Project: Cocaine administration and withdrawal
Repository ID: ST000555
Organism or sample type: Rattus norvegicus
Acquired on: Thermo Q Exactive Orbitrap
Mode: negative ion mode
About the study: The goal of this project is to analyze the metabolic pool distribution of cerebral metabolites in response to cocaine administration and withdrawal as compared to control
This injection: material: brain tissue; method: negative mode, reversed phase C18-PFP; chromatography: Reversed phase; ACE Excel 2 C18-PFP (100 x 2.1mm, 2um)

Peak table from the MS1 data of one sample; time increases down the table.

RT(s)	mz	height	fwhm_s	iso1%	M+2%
347	407.0	1.5e5	3	38	-
347	593.4	7.2e4	4	-	-
347	663.7	6.6e4	3	37	21
347	406.3	5.9e4	2	-	-
348	418.7	2.7e5	2	-	-
348	406.8	2.0e5	2	29	-
348	374.5	7.1e4	2	-	-
348	239.3	6.2e4	2	-	-
349	875.4	5.8e4	7	-	-
350	277.2	1.7e6	2	16	-
350	394.7	7.9e5	2	17	4
350	350.9	5.9e5	2	15	4
350	365.2	5.4e5	3	24	6
350	259.2	4.9e5	2	20	3
350	291.3	1.2e5	3	24	13
350	349.9	1.1e5	3	-	-
350	382.9	8.1e4	3	32	-
350	273.2	6.1e4	3	15	-
352	786.4	5.3e4	7	51	-
353	311.3	4.4e6	2	22	3
354	400.5	6.1e4	3	-	-
354	326.2	5.7e4	4	-	-
354	253.2	2.0e6	2	16	-
354	326.9	5.3e5	2	18	-
354	370.9	4.7e5	2	27	4
354	345.3	3.3e5	33	27	-
354	283.3	2.5e5	4	28	-
354	400.8	9.0e4	3	19	-
354	356.9	6.6e4	4	23	-
355	370.2	1.8e5	2	-	-
355	873.6	6.9e4	7	-	-
355	582.1	1.2e5	3	38	14
356	596.0	9.4e4	2	50	-
356	337.4	1.3e5	4	19	-
356	559.5	9.5e4	14	-	-
356	632.7	6.4e4	9	-	-
357	556.2	1.8e5	2	-	-
357	648.7	1.1e5	16	47	21
357	570.0	8.6e4	3	47	14
357	661.6	6.9e4	9	-	-
